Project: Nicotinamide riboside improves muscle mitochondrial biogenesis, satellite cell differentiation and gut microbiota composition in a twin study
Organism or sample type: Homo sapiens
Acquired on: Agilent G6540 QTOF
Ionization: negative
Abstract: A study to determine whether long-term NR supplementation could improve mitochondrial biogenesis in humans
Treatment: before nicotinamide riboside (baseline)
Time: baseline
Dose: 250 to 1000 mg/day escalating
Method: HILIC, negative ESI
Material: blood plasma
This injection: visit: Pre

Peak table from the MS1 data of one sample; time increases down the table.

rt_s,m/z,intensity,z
300,729.003,1.1e3,-
300,625.004,1.1e3,-
300,390.996,1.6e3,-
300,314.992,1.6e3,-
300,336.990,1.4e3,-
300,340.997,1.4e3,-
300,396.991,1.4e3,-
300,444.981,1.3e3,-
300,494.991,1.3e3,-
300,482.996,1.3e3,-
300,564.997,1.2e3,-
300,566.999,1.1e3,-
300,611.000,1.1e3,-
301,450.992,1.5e3,-
301,504.999,1.5e3,-
301,470.995,1.5e3,-
301,438.997,1.4e3,-
301,258.998,1.4e3,-
301,312.988,1.4e3,-
301,354.987,1.4e3,-
301,412.986,1.3e3,-
301,480.991,1.3e3,-
301,484.997,1.3e3,-
301,404.999,1.3e3,-
301,520.996,1.2e3,-
301,487.002,1.2e3,-
301,380.988,1.1e3,-
301,274.995,1.1e3,-
301,372.997,1.1e3,-
301,256.989,1.1e3,-
301,316.991,1.1e3,-
301,518.990,1.1e3,-
301,670.993,1.0e3,-
301,430.992,1.0e3,-
301,306.996,1.5e3,-
301,228.992,1.4e3,-
301,512.994,1.3e3,-
301,654.998,1.3e3,-
301,384.993,1.2e3,-
301,601.003,1.2e3,-
301,626.993,1.2e3,-
301,560.996,1.2e3,-
301,292.986,1.2e3,-
301,666.998,1.2e3,-
301,410.993,1.2e3,-
301,384.936,1.2e3,-
301,578.998,1.1e3,-
301,550.994,1.1e3,-
301,320.997,1.1e3,-
301,476.992,1.1e3,-
301,370.996,1.1e3,-
301,546.992,1.1e3,-
301,711.001,1.0e3,-
302,400.991,1.6e3,-
302,424.991,1.3e3,-
302,524.992,1.3e3,-
302,542.995,1.2e3,-
302,653.001,1.1e3,-
303,423.001,1.6e3,-
303,268.988,1.5e3,-
303,266.990,1.4e3,-
303,382.996,1.3e3,-
303,378.996,1.2e3,-
303,588.996,1.2e3,-
303,614.997,1.1e3,-
303,312.994,1.1e3,-
303,570.991,1.1e3,-
303,779.003,1.1e3,-
303,594.984,1.1e3,-
303,422.997,1.6e3,-
303,368.988,1.4e3,-
303,649.001,1.2e3,-
303,755.002,1.1e3,-
303,744.995,1.1e3,-
303,328.991,1.1e3,-
303,492.998,1.1e3,-
304,392.989,1.0e3,-
304,394.988,1.3e3,-
304,380.992,1.3e3,-
304,598.994,1.2e3,-
304,480.993,1.1e3,-
304,402.987,1.1e3,-
305,318.987,1.5e3,-
305,444.986,1.2e3,-
305,324.989,1.2e3,-
306,455.000,1.3e3,-
306,366.986,1.2e3,-
307,256.992,1.0e3,-
307,180.973,1.4e3,-
308,442.987,1.1e3,-
308,571.001,1.1e3,-
308,610.999,1.0e3,-
308,727.002,1.0e3,-
309,432.995,1.7e3,-
309,741.000,1.1e3,-
309,438.998,1.4e3,-
309,360.994,1.2e3,-
309,657.000,1.2e3,-
310,540.994,1.4e3,-
310,544.988,1.4e3,-
